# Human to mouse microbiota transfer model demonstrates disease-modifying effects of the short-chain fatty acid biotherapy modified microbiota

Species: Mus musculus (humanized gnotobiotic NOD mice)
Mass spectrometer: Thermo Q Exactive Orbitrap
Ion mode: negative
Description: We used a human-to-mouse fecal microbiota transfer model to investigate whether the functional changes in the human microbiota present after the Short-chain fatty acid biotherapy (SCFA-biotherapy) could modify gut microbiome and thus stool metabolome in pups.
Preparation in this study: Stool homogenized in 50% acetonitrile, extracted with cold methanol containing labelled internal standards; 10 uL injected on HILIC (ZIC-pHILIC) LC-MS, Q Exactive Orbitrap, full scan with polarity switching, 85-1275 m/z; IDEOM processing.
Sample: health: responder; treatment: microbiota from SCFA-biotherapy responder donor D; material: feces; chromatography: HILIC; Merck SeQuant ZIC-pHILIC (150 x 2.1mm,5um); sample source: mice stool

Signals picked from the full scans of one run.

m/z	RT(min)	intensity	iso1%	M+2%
163.040	4.97	1.2e6	-	-
365.135	4.97	1.1e6	-	-
254.103	4.97	1.0e6	-	-
267.051	4.97	1.0e6	-	-
483.313	4.97	6.7e5	-	-
281.115	4.97	6.6e5	-	-
387.177	4.97	6.2e5	-	-
256.083	4.97	3.7e5	-	-
303.090	4.99	2.7e6	-	-
267.087	4.99	6.5e5	-	-
345.134	4.99	4.7e5	-	-
264.124	4.99	4.6e5	-	-
169.051	4.99	4.0e5	-	-
184.098	5.00	7.1e5	-	-
289.128	5.00	5.8e5	-	-
254.221	5.00	5.8e5	-	-
186.114	5.00	4.9e5	-	-
227.139	5.00	4.5e5	-	-
347.135	5.02	2.6e6	19	-
215.140	5.02	2.2e6	-	-
256.065	5.02	1.7e6	-	-
284.126	5.02	1.2e6	-	-
229.119	5.02	1.2e6	-	-
241.119	5.02	1.1e6	-	-
240.088	5.02	7.1e5	-	-
344.093	5.02	5.1e5	-	-
228.205	5.02	4.6e5	-	-
265.072	5.02	4.0e5	-	-
549.237	5.03	1.3e6	-	-
272.161	5.03	7.6e5	-	-
405.157	5.03	6.6e5	-	-
172.098	5.03	6.1e5	-	-
204.070	5.03	5.7e5	-	-
258.143	5.03	5.3e5	-	-
294.154	5.03	4.9e5	-	-
222.077	5.03	4.5e5	-	-
247.155	5.03	4.5e5	-	-
236.056	5.05	2.1e6	-	-
209.082	5.05	1.8e6	-	-
509.218	5.05	7.0e5	-	-
475.372	5.05	5.9e5	-	-
263.071	5.05	4.8e5	-	-
298.116	5.05	3.7e5	-	-
201.077	5.05	3.3e5	-	-
269.103	5.06	9.7e5	-	-
238.072	5.06	9.3e5	-	-
406.198	5.06	8.4e5	-	-
241.083	5.06	8.4e5	-	-
372.215	5.06	8.2e5	-	-
217.108	5.06	8.2e5	-	-
138.056	5.06	7.7e5	-	-
230.140	5.06	7.2e5	-	-
305.138	5.06	6.1e5	-	-
178.595	5.06	6.1e5	-	-
336.109	5.06	6.0e5	-	-
192.067	5.06	5.9e5	-	-
195.067	5.06	4.9e5	-	-
270.110	5.06	4.4e5	-	-
214.072	5.06	4.4e5	-	-
373.259	5.06	4.3e5	-	-
127.076	5.06	4.2e5	-	-
339.107	5.06	4.1e5	-	-
451.220	5.06	3.9e5	-	-
114.936	5.06	3.9e5	-	-
295.082	5.08	8.8e5	-	-
320.077	5.08	6.9e5	-	-
304.571	5.08	5.7e5	-	-
322.129	5.08	5.6e5	-	-
412.154	5.08	5.2e5	-	-
188.093	5.08	5.0e5	-	-
158.095	5.08	4.4e5	-	-
412.181	5.08	4.2e5	-	-
180.067	5.08	4.1e5	-	-
609.146	5.09	1.0e6	35	-
244.083	5.09	1.0e6	-	-
377.218	5.09	7.5e5	-	-
312.121	5.09	7.0e5	-	-
199.170	5.09	6.8e5	-	-
367.102	5.09	6.2e5	-	-
348.165	5.09	5.6e5	-	-
159.103	5.09	5.4e5	-	-
393.228	5.09	4.3e5	-	-
116.072	5.09	3.5e5	-	-
253.071	5.11	1.2e6	-	-
380.182	5.11	5.0e5	-	-
281.046	5.11	4.8e5	-	-
245.049	5.11	3.3e5	-	-
350.124	5.12	4.4e5	-	-
96.970	5.12	4.2e5	-	-
185.082	5.12	4.0e5	-	-
254.066	5.12	3.5e5	-	-
309.280	5.14	3.9e5	-	-
169.098	5.14	3.8e5	-	-
297.060	5.14	2.9e5	-	-
405.049	5.17	7.4e5	-	-
554.140	5.17	7.0e5	-	-
260.114	5.17	6.7e5	-	-
341.087	5.17	5.1e5	-	-
230.103	5.17	4.7e5	-	-
517.352	5.17	3.8e5	-	-
181.069	5.17	3.5e5	-	-
259.130	5.18	2.0e6	-	-
459.347	5.18	6.8e5	-	-
310.093	5.18	6.8e5	-	-
158.082	5.18	6.8e5	-	-
471.313	5.18	4.6e5	-	-
283.131	5.18	4.4e5	-	-
199.134	5.18	3.3e5	-	-
315.145	5.20	7.6e5	-	-
297.132	5.20	3.7e5	-	-
190.054	5.21	2.6e6	-	-
490.361	5.21	1.2e6	-	-
367.162	5.21	7.0e5	-	-
266.067	5.21	3.3e5	-	-
556.323	5.21	3.1e5	-	-
207.067	5.21	3.0e5	-	-
387.177	5.21	2.9e5	-	-
297.040	5.23	1.4e6	-	-
302.172	5.23	9.9e5	-	-
234.110	5.23	4.0e5	-	-
433.332	5.23	3.7e5	-	-
449.326	5.23	3.2e5	-	-
224.056	5.23	3.0e5	-	-
376.104	5.24	5.0e5	-	-
331.152	5.24	4.0e5	-	-
143.108	5.24	3.6e5	-	-
443.352	5.26	7.8e5	-	-
183.030	5.26	3.0e5	-	-
215.103	5.27	4.6e5	-	-
411.238	5.27	3.6e5	-	-
127.076	5.27	3.3e5	-	-
188.093	5.27	3.0e5	-	-
265.119	5.29	5.6e5	-	-
363.145	5.29	4.6e5	-	-
191.057	5.29	4.3e5	-	-
280.082	5.29	4.0e5	-	-
305.043	5.29	3.6e5	-	-
296.113	5.29	3.3e5	-	-
153.019	5.30	7.1e5	-	-
237.113	5.30	4.3e5	-	-
329.183	5.30	4.3e5	-	-
118.904	5.30	3.4e5	-	-
299.075	5.30	3.3e5	-	-
125.900	5.32	5.8e5	-	-
515.122	5.32	4.9e5	-	-
341.118	5.32	4.7e5	-	-
306.098	5.32	3.5e5	-	-
359.124	5.32	3.2e5	-	-
563.151	5.32	3.1e5	-	-
269.139	5.33	2.5e6	22	-
353.087	5.33	4.9e5	-	-
377.290	5.33	4.0e5	-	-
279.051	5.33	3.2e5	-	-
360.109	5.33	2.9e5	-	-
597.145	5.35	9.6e5	-	-
235.109	5.35	4.7e5	-	-
153.056	5.35	4.2e5	-	-
202.075	5.35	3.6e5	-	-
285.146	5.35	3.5e5	-	-
357.167	5.35	3.1e5	-	-
235.170	5.35	3.0e5	-	-
264.088	5.36	3.0e6	16	-
298.069	5.36	1.0e6	-	-
424.247	5.36	9.9e5	-	-
380.099	5.36	4.1e5	-	-
269.176	5.36	3.0e5	-	-
186.114	5.36	2.9e5	-	-
215.049	5.38	2.0e6	-	-
123.902	5.38	8.2e5	-	-
209.118	5.38	4.5e5	-	-
271.071	5.39	3.5e5	-	-
303.181	5.39	3.1e5	-	-
393.287	5.42	3.0e5	-	-
288.155	5.44	7.1e5	-	-
202.128	5.44	3.2e5	-	-
598.148	5.47	3.2e5	-	-
234.078	5.49	3.2e5	-	-
326.137	5.49	3.0e5	-	-
134.066	5.50	4.9e5	-	-
491.367	5.53	3.1e5	-	-
299.056	5.55	5.0e5	-	-
165.979	5.55	3.0e5	-	-
166.054	5.61	1.0e6	-	-
520.335	5.61	3.3e5	-	-
353.049	5.61	3.0e5	-	-
116.050	5.64	4.1e5	-	-
268.128	5.64	3.7e5	-	-
268.033	5.67	4.0e5	-	-
315.099	5.67	3.8e5	-	-
304.117	5.71	4.8e5	-	-
314.209	5.73	3.4e5	-	-
323.141	5.73	3.3e5	-	-
267.030	5.74	1.8e6	-	-
122.967	5.74	3.1e5	-	-
491.261	5.76	7.0e5	-	-
261.127	5.77	8.6e5	-	-
324.157	5.77	7.3e5	-	-
263.140	5.77	6.4e5	-	-
365.233	5.77	6.2e5	-	-
313.092	5.77	2.9e5	-	-
